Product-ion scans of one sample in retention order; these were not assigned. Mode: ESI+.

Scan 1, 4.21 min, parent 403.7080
365.1974 3
321.1938 3
318.1824 8
300.1707 7
288.1693 4
248.1466 4
247.1448 25
246.1117 3
245.1147 37
227.1006 4
220.1512 7
219.1487 45
218.1358 3
217.1339 28
170.1004 3
169.0971 15
141.1019 13
121.0849 11
120.0807 100
116.0688 3
72.0837 3
70.0661 21

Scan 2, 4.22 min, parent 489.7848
454.2510 11
453.2460 39
437.2156 11
425.2522 26
341.1653 15
340.1606 100
327.2088 10
326.2068 79
312.1685 15
243.1070 11
230.1570 21
229.1543 98
228.1308 9
226.1184 91
198.1220 15
185.1640 10
173.1283 73
159.0943 8
130.0506 9
115.0853 9
86.0975 20
70.0679 13

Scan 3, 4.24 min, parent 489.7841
454.2491 8
453.2466 40
437.2181 10
425.2525 23
408.2260 8
341.1662 28
340.1617 86
327.2098 10
326.2082 68
312.1703 15
243.1082 10
230.1562 15
229.1551 100
227.1237 11
226.1175 78
201.1205 9
198.1244 25
174.1317 11
173.1275 68
115.0861 11
86.0952 10
70.0669 15

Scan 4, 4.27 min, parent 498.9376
467.2552 7
462.2313 6
461.2712 7
404.2462 7
326.1716 8
276.1502 8
258.1419 12
247.1454 17
245.1271 17
227.1027 39
220.1469 8
219.1511 35
217.1344 31
199.1075 19
186.1235 12
173.1270 6
169.0983 9
141.1021 13
129.1011 21
121.0841 8
120.0812 100
70.0668 11

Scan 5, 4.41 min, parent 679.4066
638.3519 6
537.3040 5
431.2282 8
409.2478 4
361.1926 6
360.1915 20
318.1801 4
316.1685 5
312.1954 4
308.1980 5
263.1392 14
247.1462 12
245.1279 28
219.1480 9
217.1336 23
214.1246 14
213.1227 100
211.1449 4
183.1476 5
169.0958 8
120.0799 7
116.0711 12

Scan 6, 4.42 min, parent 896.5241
896.5212 24
782.4600 10
781.4612 20
701.3934 2
700.3990 9
699.3890 40
698.3878 100
681.3552 3
654.4052 3
653.4026 8
601.3359 4
584.3335 8
583.3262 20
555.3305 4
486.2686 4
456.2678 4
455.2633 10
427.2726 5
342.1801 7
245.1293 2
199.1438 5
171.1494 3

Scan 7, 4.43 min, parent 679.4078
650.3884 4
638.3511 7
622.0303 5
537.2963 4
409.2493 4
391.2343 3
360.1903 4
308.1953 5
264.1423 4
263.1393 12
247.1464 4
245.1292 6
217.1329 6
214.1264 11
213.1236 100
211.1424 5
197.1312 4
183.1505 8
136.0747 4
120.0782 3
116.0711 5
70.0664 10

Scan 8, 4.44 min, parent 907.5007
907.5027 22
815.1305 8
608.3833 7
529.3058 7
528.2996 35
462.2367 18
405.2122 26
351.2040 7
318.1647 24
312.1900 11
292.1299 21
277.1584 21
268.1647 14
250.1627 9
249.1596 51
217.1176 100
211.1429 13
199.1084 9
186.0861 8
183.1494 15
136.0758 36
101.0720 15

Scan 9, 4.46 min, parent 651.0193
545.2865 7
544.9623 8
326.1701 22
318.1805 9
316.1659 9
248.1468 9
247.1435 51
245.1303 17
244.0925 8
240.1346 7
227.1025 41
220.1513 17
219.1494 100
218.1360 8
217.1332 38
199.1071 20
186.1234 7
169.0966 28
141.1012 18
129.1015 9
120.0806 99
70.0662 9

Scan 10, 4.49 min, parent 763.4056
748.4334 3
748.3669 3
747.8699 3
663.3464 3
655.3414 5
609.3362 6
412.2108 4
394.2030 3
365.2185 12
360.1886 4
337.2213 9
281.1227 4
263.1377 5
252.1313 3
245.1323 15
244.1287 100
235.1468 5
230.1142 3
227.0993 4
217.1351 3
155.0809 4
147.0756 16

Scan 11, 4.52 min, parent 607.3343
594.3257 6
408.1884 5
399.2017 8
366.2206 5
365.2196 22
338.2237 6
337.2223 31
261.1223 6
252.1350 12
245.1282 9
240.1692 5
231.1174 14
230.1135 100
217.1338 10
213.1599 18
213.0876 15
185.1654 21
183.1479 11
155.0818 12
136.0754 18
133.0598 7
70.0665 8

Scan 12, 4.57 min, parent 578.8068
555.3329 32
554.3314 36
486.2700 25
455.2640 63
441.2507 43
427.2735 34
405.2294 53
404.7284 79
390.7265 39
342.1823 47
249.1264 36
245.1280 51
231.1717 24
227.1033 77
217.1336 33
199.1079 51
197.1278 50
183.1499 23
169.1331 39
150.0583 100
86.0965 39
70.0662 33

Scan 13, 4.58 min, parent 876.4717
853.4991 5
852.4825 12
757.4064 6
756.9005 6
639.3550 9
638.3515 21
620.3439 8
610.3491 5
537.3051 14
409.2455 10
391.2342 10
360.1936 5
340.1612 10
316.1888 14
308.1984 8
263.1376 8
245.1280 7
235.1456 13
217.1321 12
216.1411 13
215.1387 100
136.0758 7

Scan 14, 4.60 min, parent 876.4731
853.4832 6
852.4744 8
700.3625 10
639.3546 9
638.3506 24
620.3392 9
594.3456 6
537.3093 12
410.2489 6
409.2458 8
391.2372 9
340.1627 6
316.1867 15
308.1942 9
263.1398 12
245.1260 10
235.1431 13
230.1131 6
217.1313 13
216.1420 9
215.1387 100
136.0764 12

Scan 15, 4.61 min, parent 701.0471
643.3392 4
530.7825 3
453.2407 4
360.1941 4
341.1660 5
340.1623 16
337.2226 4
328.2133 4
327.2097 19
326.2078 100
263.1410 8
245.1298 8
235.1452 19
230.1583 6
229.1543 58
226.1198 12
217.1329 19
213.1248 4
195.1138 5
136.0753 23
86.0978 4
70.0672 4

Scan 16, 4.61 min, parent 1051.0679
1051.0669 13
888.9680 3
888.4690 4
887.9669 5
831.9288 2
778.4469 2
757.4041 2
756.9014 2
700.8580 2
453.2461 2
340.1613 4
328.2126 3
327.2103 18
326.2076 100
263.1396 4
245.1273 2
229.1544 15
217.1344 2

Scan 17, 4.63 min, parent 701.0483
643.3455 5
634.8399 5
502.2899 3
453.2497 7
365.2178 4
360.1954 6
341.1642 5
340.1610 26
328.2089 3
327.2091 32
326.2069 100
312.1687 4
263.1396 13
245.1289 11
235.1442 21
230.1575 8
229.1537 67
226.1177 14
217.1334 19
136.0755 28
86.0982 6
70.0661 4

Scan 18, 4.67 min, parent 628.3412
584.3277 37
583.3239 100
555.3292 14
475.2207 22
472.2916 20
456.2691 13
455.2654 42
427.2690 13
405.2144 11
358.2133 10
342.1807 30
326.1726 20
292.1661 17
249.1270 33
245.1280 13
227.1035 58
217.1338 11
199.1445 20
199.1084 31
171.1494 39
150.0584 54
133.0309 11

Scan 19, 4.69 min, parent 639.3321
584.3255 9
583.3219 23
541.7654 6
541.2664 27
540.7647 59
540.2646 100
492.2369 16
491.7362 21
475.2207 6
455.2640 13
342.1806 8
326.1690 7
249.1257 8
245.1282 9
227.1018 12
217.1316 8
199.1440 18
199.1077 10
171.1490 39
150.0583 18
120.0798 8
70.0666 7

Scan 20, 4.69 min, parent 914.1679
912.0013 7
852.4760 13
639.3472 11
638.3542 22
620.3416 8
594.3619 9
594.3270 7
537.3007 12
453.2428 9
409.2462 7
391.2348 7
327.2072 16
326.2068 58
316.1851 12
308.1949 12
296.1967 10
229.1523 13
216.1402 7
215.1401 100
213.1567 23
185.1647 9
136.0775 15

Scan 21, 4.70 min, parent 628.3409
584.3276 37
583.3234 100
555.3281 14
486.2724 13
475.2233 20
472.2913 21
456.2690 12
455.2650 49
427.2701 15
358.2112 12
342.1801 35
326.1711 18
292.1655 19
249.1264 23
245.1283 23
227.1026 53
199.1442 20
199.1078 29
171.1488 42
150.0583 54
120.0809 14
72.0818 13

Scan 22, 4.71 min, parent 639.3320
584.3241 7
583.3241 41
541.7546 9
541.2631 25
540.7661 53
540.2639 100
492.2401 17
491.7365 23
475.2240 7
455.2651 13
358.2160 9
326.1696 7
249.1285 11
245.1325 8
227.1020 18
217.1328 14
199.1453 15
199.1083 8
171.1488 47
150.0594 30
120.0817 8
70.0650 9

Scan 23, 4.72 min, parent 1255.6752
1255.6733 100
1107.6232 5
1106.6293 9
1060.5537 5
1059.5457 21
1058.5404 44
1057.5377 90
908.4889 5
782.4645 30
781.4600 61
716.3651 5
682.3905 6
653.3973 9
603.2819 13
585.2682 5
584.3272 17
583.3242 46
555.3270 5
475.2198 15
455.2635 13
342.1824 9
199.1454 4

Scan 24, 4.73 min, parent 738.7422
703.3517 3
700.8615 3
453.2445 5
425.2538 3
408.1915 3
376.2255 4
340.1610 17
327.2097 17
326.2074 100
261.1241 5
245.1281 5
230.1603 6
229.1548 56
226.1190 9
217.1346 8
213.1597 17
186.1705 3
185.1656 16
136.0755 19
120.0808 3
86.0973 4
70.0664 3

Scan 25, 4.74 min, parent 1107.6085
1107.6096 15
945.5078 3
945.0097 5
944.5089 6
888.4660 3
887.9692 3
778.4446 3
756.9019 2
453.2462 4
340.1607 3
328.2117 3
327.2107 17
326.2073 100
230.1589 2
229.1541 13
213.1590 3
136.0752 2

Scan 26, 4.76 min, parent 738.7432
700.3588 4
555.7748 4
453.2433 6
425.2532 3
408.1909 3
376.2203 7
341.1634 3
340.1609 14
328.2158 4
327.2103 26
326.2073 100
261.1211 4
245.1277 10
230.1589 6
229.1544 59
226.1186 10
217.1316 7
213.1581 14
195.1119 3
185.1654 15
136.0756 18
86.0976 4

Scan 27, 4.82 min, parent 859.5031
859.5003 100
851.5000 30
850.9943 28
850.4999 40
731.4539 50
730.9499 59
616.3742 33
615.8715 35
567.3123 34
454.2255 25
441.3081 43
437.2020 39
409.2080 27
338.1326 26
258.1077 84
240.0982 29
231.1710 34
230.1133 68
215.1400 45
212.1018 29
197.1282 40
169.1330 45

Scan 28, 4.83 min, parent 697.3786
695.4266 11
583.3367 15
582.3376 18
471.2228 7
470.2560 8
469.2563 28
454.1960 6
357.1759 10
342.2051 7
324.1912 7
313.1532 8
244.0927 15
230.1214 7
229.1186 45
228.1342 15
211.1067 13
202.1257 15
201.1236 100
183.1127 30
156.1014 7
120.0819 12
86.0975 17

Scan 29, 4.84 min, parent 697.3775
695.4291 9
583.3246 12
582.3423 19
567.2751 8
469.2553 26
358.1378 7
357.1744 10
342.1990 8
313.1535 14
253.1654 9
244.0918 18
230.1225 11
229.1172 45
228.1344 13
211.1066 10
202.1263 9
201.1234 100
183.1142 33
156.1046 7
120.0824 10
102.0539 8
86.0973 17

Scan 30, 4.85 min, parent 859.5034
859.5020 12
853.4771 16
852.4841 24
731.4491 10
639.3423 9
638.3485 30
609.3402 9
567.3160 11
537.3020 13
453.2461 14
365.2179 14
340.1631 27
337.2247 15
316.1854 10
263.1371 15
258.1079 12
245.1282 13
230.1146 9
226.1188 12
215.1377 100
212.1022 9
169.1311 10

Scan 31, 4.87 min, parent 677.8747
584.3273 29
583.3237 74
555.3327 12
486.2703 11
475.2215 33
472.2910 17
455.2644 44
427.2732 13
358.2150 11
342.1804 32
326.1707 29
298.2112 16
249.1264 25
245.1291 17
227.1019 63
217.1339 11
200.1477 13
199.1433 100
199.1081 30
171.1490 65
150.0585 43
120.0807 11

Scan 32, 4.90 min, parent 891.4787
726.4220 45
725.4195 100
708.4102 21
707.4086 43
627.3543 17
626.3494 36
608.3403 16
584.3268 26
583.3238 72
496.3125 16
476.2254 21
475.2221 85
455.2661 17
397.2458 16
395.2646 24
331.1617 34
326.1711 40
296.1956 32
249.1268 16
230.1136 31
227.1024 54
197.1281 16

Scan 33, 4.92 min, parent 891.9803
726.4193 48
725.4191 98
708.4039 22
707.4083 44
626.3497 35
584.3276 25
583.3248 97
496.3112 21
476.2251 22
475.2218 100
455.2657 25
397.2443 20
395.2660 36
342.1814 19
331.1600 34
326.1702 50
296.1972 41
249.1270 20
230.1129 50
227.1022 83
199.1077 20
197.1288 26

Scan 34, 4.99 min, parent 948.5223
908.4871 14
840.5076 15
839.5033 39
838.5009 65
821.4851 13
820.4943 20
809.4167 17
739.4382 23
721.4290 14
584.3292 27
583.3240 50
496.3157 13
476.2255 20
475.2227 100
455.2707 21
444.2453 25
409.2121 16
395.2676 26
326.1698 53
296.1960 20
249.1256 14
227.1027 52

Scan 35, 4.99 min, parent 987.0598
947.5534 4
876.9824 4
876.4778 5
828.4263 8
827.4248 22
751.4317 11
698.3864 6
638.3522 6
585.3389 5
584.3307 21
583.3231 53
573.3442 5
555.3273 5
472.2863 5
456.2628 4
455.2676 13
427.2711 6
373.1729 6
355.1605 9
342.1804 12
246.1165 13
245.1138 100

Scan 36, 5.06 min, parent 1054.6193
1054.6210 100
996.0809 10
995.5801 9
956.5438 13
939.5396 12
939.0399 10
843.4620 10
730.9498 9
648.3420 21
647.3392 60
619.3471 11
534.2553 15
518.2985 20
441.3067 30
421.1717 30
407.2663 10
390.2401 13
292.1295 32
258.1088 14
227.1755 35
199.1802 15
136.0761 20

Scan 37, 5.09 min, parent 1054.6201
1054.6178 100
996.0794 13
956.5404 17
939.5348 16
939.0380 14
843.4595 13
648.3440 25
647.3398 73
619.3447 14
534.2562 25
518.2978 32
441.3074 40
421.1711 42
390.2391 24
324.2273 13
292.1284 53
258.1094 20
231.1703 13
227.1754 44
211.1446 17
199.1803 25
136.0749 41

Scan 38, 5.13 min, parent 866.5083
863.4843 7
862.9875 11
862.4842 6
834.4827 4
639.3617 3
638.3543 7
572.3519 4
475.2770 8
474.2794 33
473.2753 100
473.1850 3
409.2401 3
377.2242 4
376.2221 14
342.1798 9
279.1711 5
245.1266 7
200.1382 7
195.1150 3
173.1266 3
136.0750 3
120.0808 3

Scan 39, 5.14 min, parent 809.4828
752.4353 3
751.4398 5
733.4258 3
638.3494 4
573.3486 3
572.3435 4
475.2827 5
474.2781 33
473.2758 100
409.2429 3
377.2239 4
376.2224 15
360.1898 3
343.1836 3
342.1817 7
308.1996 3
279.1704 4
245.1293 5
217.1348 5
195.1141 4
183.1480 4
120.0812 3

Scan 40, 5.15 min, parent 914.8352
908.4875 24
809.4161 21
654.3687 30
653.3621 93
638.3484 34
636.3508 19
635.3524 23
584.3253 38
583.3228 97
545.8008 20
476.2243 28
475.2225 100
473.2764 46
455.2646 46
453.2439 63
342.1826 33
340.1612 45
326.1684 54
296.1979 20
249.1259 19
227.1023 73
226.1208 27

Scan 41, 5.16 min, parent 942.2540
839.4421 28
838.9341 39
838.4333 40
781.8926 30
638.3554 32
584.3310 32
583.3235 81
537.3019 25
476.2289 26
475.2226 88
455.2663 36
409.2427 25
342.1824 34
326.1698 41
308.1971 33
296.1982 29
249.1265 28
227.1032 100
199.1076 30
197.1287 35
169.1334 23
150.0580 22

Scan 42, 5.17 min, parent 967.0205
908.4877 20
888.4671 26
887.9670 23
809.4183 21
638.3502 40
584.3270 34
583.3240 100
476.2255 20
475.2217 88
455.2646 36
342.1810 27
326.1714 46
296.1967 23
263.1392 23
249.1268 25
245.1286 22
235.1438 29
227.1026 66
217.1333 20
199.1075 21
197.1279 19
136.0755 19

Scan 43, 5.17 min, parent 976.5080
910.9735 25
910.7247 22
888.4669 20
887.9673 20
757.4031 20
756.8996 25
710.3699 21
710.0322 33
709.7020 29
700.8613 26
700.3577 39
578.2992 21
475.2212 48
453.2449 24
360.1906 23
340.1613 45
263.1390 53
245.1280 49
235.1441 100
227.1021 28
217.1331 70
136.0754 57

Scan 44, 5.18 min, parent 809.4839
752.4385 3
751.4346 8
638.3477 5
572.3410 4
537.3041 3
523.8156 3
475.2857 7
474.2791 34
473.2755 100
377.2261 4
376.2234 16
360.1922 4
342.1825 6
308.2013 3
279.1709 5
245.1285 6
217.1329 5
211.1438 3
197.1305 3
195.1116 3
183.1496 3
120.0807 4

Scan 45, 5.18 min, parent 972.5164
888.4677 35
887.9672 34
756.9006 32
710.0354 32
709.6999 29
700.8630 26
700.3586 32
638.3517 39
583.3243 62
476.2243 27
475.2214 96
455.2648 28
453.2454 29
360.1909 32
340.1622 48
326.1707 42
263.1384 72
245.1286 60
235.1433 100
227.1024 60
217.1334 68
136.0749 63

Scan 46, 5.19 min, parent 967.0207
908.4880 19
888.4674 23
887.9661 24
809.4197 19
638.3517 38
584.3270 36
583.3239 96
476.2257 23
475.2220 100
455.2652 41
342.1812 34
326.1710 51
308.1957 19
296.1957 23
263.1388 25
249.1259 25
245.1282 25
235.1443 31
227.1024 75
217.1336 24
199.1072 20
197.1282 23

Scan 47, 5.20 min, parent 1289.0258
1059.5417 7
1058.5405 17
1057.5391 30
1033.6116 7
1032.6066 13
888.9703 8
888.4671 12
887.9667 13
638.3503 11
603.2794 9
584.3270 20
583.3238 56
555.3290 6
477.2228 7
476.2248 22
475.2219 100
455.2648 14
342.1815 6
326.1712 32
249.1270 7
227.1023 33
199.1079 6

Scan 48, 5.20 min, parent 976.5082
910.9714 21
910.7258 28
816.4367 18
757.3992 19
756.9035 26
710.3683 24
710.0341 34
709.7007 29
700.8601 29
700.3579 27
638.3517 19
475.2213 43
453.2454 20
360.1916 26
340.1617 51
263.1386 59
245.1272 54
235.1438 100
227.1017 25
226.1190 22
217.1337 84
136.0759 74

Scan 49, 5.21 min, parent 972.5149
888.4698 28
887.9625 27
757.4037 38
756.9042 33
709.7018 29
700.8604 30
700.3561 33
638.3522 41
583.3231 64
475.2240 90
340.1620 64
326.1706 43
308.1957 26
296.1970 36
263.1385 57
245.1289 49
235.1431 100
227.1027 67
226.1183 27
217.1335 77
197.1291 31
136.0756 70

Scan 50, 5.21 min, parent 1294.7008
1058.5385 14
1057.5389 24
1056.5671 9
1033.6030 7
1032.6134 9
888.9702 8
888.4647 12
887.9672 16
638.3511 9
603.2795 9
584.3282 20
583.3253 42
555.3281 7
477.2195 10
476.2247 24
475.2217 100
455.2650 14
327.1731 7
326.1709 32
249.1270 8
227.1023 35
199.1082 8

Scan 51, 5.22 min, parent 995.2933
945.0101 21
944.5100 21
908.4866 23
809.4227 19
638.3505 34
584.3268 27
583.3253 90
537.3032 18
476.2242 23
475.2232 100
472.2925 18
455.2649 30
342.1821 21
340.1608 17
326.1703 45
296.1962 23
249.1265 24
227.1021 53
213.1608 33
197.1276 20
185.1646 19
136.0751 18

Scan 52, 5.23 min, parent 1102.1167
1059.5470 9
1058.5442 19
1057.5388 41
1047.6320 6
1046.6204 10
908.4875 8
809.4138 6
751.4359 11
603.2773 8
584.3262 16
583.3237 36
477.2250 8
476.2254 22
475.2233 100
472.2902 6
456.2692 7
455.2674 8
355.1617 6
342.1830 7
326.1704 31
249.1220 7
227.1013 44

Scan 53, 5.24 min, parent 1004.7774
1004.7806 15
945.5165 15
709.7020 20
638.3486 22
620.3422 16
583.3243 28
476.2224 15
475.2227 53
453.2476 22
408.1966 17
376.2221 35
340.1610 39
326.1703 22
308.1969 18
296.1949 21
245.1273 19
227.1015 26
226.1194 15
217.1315 30
213.1590 100
185.1646 61
136.0763 59

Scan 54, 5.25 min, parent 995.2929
945.0102 28
944.5062 26
908.4929 24
638.3525 40
584.3240 34
583.3250 93
537.3052 17
476.2267 28
475.2229 100
455.2652 35
409.2432 18
342.1809 27
326.1719 41
308.1953 18
296.1973 21
249.1275 26
227.1032 71
213.1587 29
199.1088 21
197.1284 19
185.1645 25
136.0755 19

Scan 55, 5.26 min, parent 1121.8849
1094.6722 46
1008.8832 52
1008.5437 57
868.4895 41
744.4160 40
744.0818 54
743.7456 45
731.9565 41
731.4537 80
730.9504 100
441.3063 96
421.1723 56
310.2127 85
292.1295 47
231.1701 70
213.1591 53
211.1447 43
197.1299 72
185.1654 54
169.1334 71
136.0750 65
120.0806 51

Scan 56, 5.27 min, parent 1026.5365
988.0302 10
638.3539 12
583.3176 14
476.2240 10
475.2226 28
463.2569 24
453.2475 15
435.2632 10
340.1617 26
326.1712 15
301.1953 19
300.1932 100
263.1411 10
255.1701 11
245.1280 13
227.1025 26
226.1165 11
217.1319 17
202.1232 14
201.1237 96
173.1285 43
136.0745 18

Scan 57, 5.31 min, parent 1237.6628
1151.6901 27
1131.0712 18
1058.5330 18
1057.5366 27
1032.6099 28
864.9525 19
864.4548 31
827.4254 33
731.4515 19
638.3511 43
584.3284 34
583.3255 100
476.2260 23
475.2225 84
455.2665 28
453.2447 18
441.3076 29
342.1835 21
340.1618 19
326.1700 32
245.1122 80
227.1036 35

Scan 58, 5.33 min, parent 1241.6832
1241.6818 55
1152.6913 54
1151.6904 84
1132.0803 48
1131.5742 60
1131.0707 74
921.4973 64
920.9922 60
864.9495 72
864.4545 78
808.4127 63
807.9080 49
734.8741 47
734.3746 56
731.4537 49
730.9540 78
649.8195 51
649.3214 60
583.3245 63
475.2244 66
441.3070 100
421.1676 39

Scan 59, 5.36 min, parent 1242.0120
1183.6119 16
1151.6930 17
1059.5416 13
1058.5435 24
1057.5430 44
1033.6030 13
1032.6084 30
921.4926 13
920.9949 13
864.4512 17
818.9296 14
818.4241 20
638.3504 29
584.3240 22
583.3230 70
476.2228 28
475.2233 100
455.2651 21
441.3039 16
340.1632 20
326.1726 35
227.1020 32

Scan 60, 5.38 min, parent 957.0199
933.5429 25
908.4858 24
871.4713 22
868.4626 26
867.9656 27
809.4213 21
638.3526 41
584.3282 31
583.3238 88
476.2245 23
475.2223 100
455.2632 34
453.2491 27
365.2158 22
342.1808 26
340.1618 57
326.1715 42
249.1263 32
245.1283 25
227.1022 74
226.1178 25
199.1081 22

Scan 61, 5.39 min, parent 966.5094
871.4716 34
710.0376 26
709.6975 25
638.3503 26
609.3438 27
583.3235 48
475.2230 100
455.2673 26
453.2457 35
365.2182 43
360.1921 31
340.1614 96
337.2227 36
326.1714 43
263.1391 54
249.1271 27
245.1281 45
235.1441 48
227.1029 62
226.1174 34
217.1317 44
136.0743 24

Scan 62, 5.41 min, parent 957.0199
933.5411 30
908.4822 20
871.4730 21
809.4191 23
638.3518 37
609.3418 22
584.3294 31
583.3235 100
476.2259 24
475.2223 92
455.2639 32
453.2444 28
365.2192 27
342.1802 28
340.1617 61
326.1715 44
249.1265 30
245.1284 26
227.1029 80
226.1192 29
217.1328 20
199.1072 25

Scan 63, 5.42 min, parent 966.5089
871.4686 33
868.4670 29
710.0321 33
609.3398 38
583.3243 58
475.2236 90
455.2682 29
453.2456 58
365.2189 44
360.1926 31
340.1620 100
337.2238 32
326.1712 51
263.1397 43
249.1259 34
245.1284 42
235.1447 54
227.1028 95
226.1187 46
217.1334 47
197.1284 30
136.0759 35

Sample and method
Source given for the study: food fermentation metagenome
MS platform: maXis
Preparation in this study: Standard ethanol extraction; C18 reversed-phase UHPLC on a Bruker maXis Impact, positive polarity LC-MS/MS.
Run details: food category: Cheese_cow_hard; method: C18 RP-UHPLC, positive, maXis Impact; material: cheddar cheese; extract: ethanol
Dataset: GFOP - Food - Plate7 cheese
Keywords: Global FoodOmics Food cheese untargeted
